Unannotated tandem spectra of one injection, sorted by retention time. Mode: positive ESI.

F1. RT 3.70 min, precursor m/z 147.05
60.0455:34 61.0407:257 64.9283:58 69.9935:34 86.0610:92 87.0198:916 87.0449:36 104.0462:468 105.9546:52 120.0662:46 123.9650:729 130.0253:999 131.0290:27 147.0521:42

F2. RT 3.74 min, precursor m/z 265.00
223.9776:428 241.9883:999 256.0040:311

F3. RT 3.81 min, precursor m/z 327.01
98.9851:999 174.9930:518 251.0010:191 327.0107:25

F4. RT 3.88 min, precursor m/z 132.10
60.0456:28 72.0819:582 87.0450:999 88.0225:29 88.0767:69 114.0921:85 132.1027:192

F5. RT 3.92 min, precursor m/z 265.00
223.9776:441 237.9928:24 241.9882:999 256.0039:336

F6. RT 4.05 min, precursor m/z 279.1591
57.0710:117 86.0974:155 141.1141:21 149.0239:999 150.0275:42 167.0346:22 205.0860:30 256.0038:44

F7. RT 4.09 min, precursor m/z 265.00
107.0709:22 223.9776:439 237.9939:20 241.9883:999 256.0038:335

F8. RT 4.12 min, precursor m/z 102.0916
58.0662:188 59.0502:20 74.0612:23 84.0817:600 102.0921:999

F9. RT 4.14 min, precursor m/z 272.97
58.0662:288 69.0709:86 84.0817:27 123.1173:153 140.1443:34 141.0775:29 167.0821:45 188.0714:999 189.0730:21 205.0976:79 228.2277:20 247.0649:21 256.1340:557 257.1362:38 272.9704:780

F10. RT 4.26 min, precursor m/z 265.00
129.0664:64 223.9776:427 241.9883:999 256.0040:339

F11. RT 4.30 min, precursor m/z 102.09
58.0662:199 74.0611:21 84.0817:647 85.0849:30 102.0921:999

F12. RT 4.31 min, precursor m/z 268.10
136.0622:999 137.0664:30 141.1138:31 241.9877:21 250.9885:118

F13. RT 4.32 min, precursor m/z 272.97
58.0662:316 123.1175:100 140.1433:70 188.0714:328 256.1340:144 272.9706:999

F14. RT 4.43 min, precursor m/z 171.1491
72.0455:212 83.0866:64 89.0719:486 101.0604:10 111.0561:30 152.0711:11 171.1499:999

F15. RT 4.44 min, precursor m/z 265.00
129.0665:43 196.9674:24 223.9777:490 241.9884:999 256.0040:315

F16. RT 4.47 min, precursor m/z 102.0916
58.0663:208 61.0408:737 74.0611:18 84.0818:676 85.0851:19 102.0922:999

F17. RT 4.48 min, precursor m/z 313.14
91.0552:999 92.0585:43 103.0400:29 149.0240:517 150.0276:28 180.0886:27 205.0867:36 272.9710:129 297.1567:74

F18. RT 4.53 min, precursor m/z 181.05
61.0118:22 61.0296:53 65.0067:63 69.0346:999 71.0503:101 75.0274:85 80.0275:23 81.0345:29 87.0273:60 99.0450:77 115.0220:62 115.0400:27 117.0378:58 133.0324:295 145.0323:48 163.0429:446 181.0527:128

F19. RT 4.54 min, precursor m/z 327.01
98.9851:999 173.0610:42 174.9929:586 251.0011:249

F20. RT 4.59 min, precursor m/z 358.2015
135.0812:44 161.0967:77 177.0553:27 191.1074:999 192.1108:82 358.2023:412

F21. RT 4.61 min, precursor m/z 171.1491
55.0554:11 72.0455:224 83.0865:48 89.0719:467 101.0608:10 111.0448:22 129.0554:11 153.0916:11 154.0867:22 154.1229:10 171.1499:999

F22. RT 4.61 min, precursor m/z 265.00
107.0713:22 187.1082:24 223.9778:436 237.9928:23 241.9883:999 247.1294:40 256.0040:344

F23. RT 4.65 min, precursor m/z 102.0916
58.0662:191 60.0454:20 61.0407:54 74.0610:27 84.0817:622 85.0850:24 102.0921:999

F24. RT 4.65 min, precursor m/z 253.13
59.0502:37 87.0450:114 89.0606:279 98.9851:113 103.0398:457 121.0865:161 127.0508:999 128.0543:40 131.0708:149 133.0865:279 147.0652:59 197.1180:36 207.1237:150 235.1183:33 242.9908:33

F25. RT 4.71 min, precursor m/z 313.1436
91.0552:999 92.0584:42 149.0240:503 150.0273:31 205.0875:41 272.9706:103 297.1550:23

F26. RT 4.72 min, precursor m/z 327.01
98.9850:999 173.0604:28 174.9929:534 251.0012:211 327.0102:25

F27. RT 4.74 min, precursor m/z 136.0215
59.0503:8 63.9351:7 73.0659:14 91.0552:320 92.0581:11 116.1034:9 118.0033:8 133.9012:8 136.0222:999

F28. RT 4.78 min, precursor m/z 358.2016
135.0809:23 161.0969:106 191.1073:999 192.1111:55 358.2024:395

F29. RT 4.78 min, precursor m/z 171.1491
55.0554:11 72.0455:199 83.0867:41 89.0719:448 101.0607:10 126.0919:9 154.0866:10 171.1499:999

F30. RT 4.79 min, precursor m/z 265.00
72.0817:43 122.0971:34 144.0661:22 223.9777:426 241.9883:999 256.0040:297

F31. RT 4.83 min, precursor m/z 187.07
83.0865:136 88.0224:999 103.0955:26 104.0967:21 104.9932:96 105.0491:27 140.1438:85 142.0690:71 144.0791:26 155.0436:22 187.0711:470

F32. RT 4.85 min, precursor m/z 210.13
59.0503:372 77.0609:25 87.0450:31 89.0610:28 117.0553:999 118.0585:35 152.0480:29 193.1086:101

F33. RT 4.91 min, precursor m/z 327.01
98.9850:999 174.9928:547 251.0008:178 327.0089:29

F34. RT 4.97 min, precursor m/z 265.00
72.0819:67 223.9775:457 241.9882:999 256.0041:313

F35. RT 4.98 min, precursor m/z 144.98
62.9301:103 103.9562:80 121.9668:999 128.0709:66 144.9827:40

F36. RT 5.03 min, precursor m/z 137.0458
91.0552:105 92.0584:12 94.0411:5 110.0355:16 137.0464:999

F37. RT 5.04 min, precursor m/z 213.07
88.0766:166 124.0488:517 131.0819:26 139.0597:31 182.0656:999 183.0736:928 213.0728:81

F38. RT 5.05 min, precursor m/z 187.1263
83.0866:122 88.0225:815 104.9931:58 105.0493:38 142.0693:40 144.0793:52 170.0819:71 170.1183:22 187.1271:999

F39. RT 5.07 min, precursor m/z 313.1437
91.0552:999 92.0585:42 149.0240:524 150.0273:31 205.0875:37 272.9706:126

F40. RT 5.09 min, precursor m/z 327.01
98.9851:999 174.9930:545 251.0011:207

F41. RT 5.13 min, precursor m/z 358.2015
135.0809:39 161.0966:124 191.1074:999 192.1106:73 358.2019:471

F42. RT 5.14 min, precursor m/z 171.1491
72.0455:221 83.0864:43 89.0719:459 101.0606:20 126.0926:11 154.0863:19 171.1499:999

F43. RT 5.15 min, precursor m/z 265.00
72.0817:25 100.0767:28 196.9667:25 223.9777:410 241.9884:999 256.0040:363

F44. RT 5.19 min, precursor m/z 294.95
59.0501:25 67.0110:18 87.0238:20 88.0768:30 103.0404:29 157.0501:107 184.0197:174 203.0923:52 240.0825:103 250.9893:109 269.0350:31 289.8028:26 294.9527:999

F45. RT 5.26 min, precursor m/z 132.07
57.0710:55 58.0663:21 58.0743:69 60.0456:999 68.0505:34 72.0453:88 72.0819:35 73.0295:135 74.0975:93 75.1007:77 85.0295:47 86.0610:52 86.0975:43 88.0224:43 88.0767:60 114.0557:75 114.0920:40 132.0662:361

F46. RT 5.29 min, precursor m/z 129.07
53.0034:22 57.0710:476 70.0662:26 72.0455:31 74.0975:771 82.0536:210 83.0614:27 87.0674:62 100.0766:23 111.0561:999 112.0595:31 129.0665:362

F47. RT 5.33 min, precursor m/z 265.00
196.9668:23 223.9777:437 241.9884:999 256.0041:329

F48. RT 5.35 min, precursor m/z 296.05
61.9281:22 88.0766:51 101.0608:27 117.0919:31 161.8256:23 184.0197:330 184.0636:28 192.8513:25 223.9778:110 240.0818:163 241.9882:122 250.9886:999 264.2731:30 269.0357:576 296.0464:53

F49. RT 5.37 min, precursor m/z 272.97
123.9414:30 140.0477:34 142.1476:22 155.0710:236 181.0497:41 184.0380:23 199.0613:504 226.0232:22 246.0613:25 255.1340:39 256.1361:28 267.8724:26 272.9708:999

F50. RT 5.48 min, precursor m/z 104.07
56.0507:68 58.0663:61 60.0819:33 62.9301:20 74.0611:966 75.0645:25 86.0610:27 104.0715:999

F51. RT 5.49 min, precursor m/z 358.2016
123.9415:23 135.0815:41 161.0967:139 180.0891:23 191.1074:999 192.1109:62 358.2023:434

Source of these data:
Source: Avena barbata
MS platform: Q Exactive
Study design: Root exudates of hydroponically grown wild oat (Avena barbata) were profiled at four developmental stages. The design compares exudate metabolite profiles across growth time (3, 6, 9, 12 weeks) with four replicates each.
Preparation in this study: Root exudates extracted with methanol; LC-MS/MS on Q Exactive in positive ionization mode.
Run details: method: positive mode, MS/MS, Q Exactive; setting: hydroponic culture; material: root exudate; extract: methanol; time: 12 weeks
Title: Avena barbata exudates at different growth stages
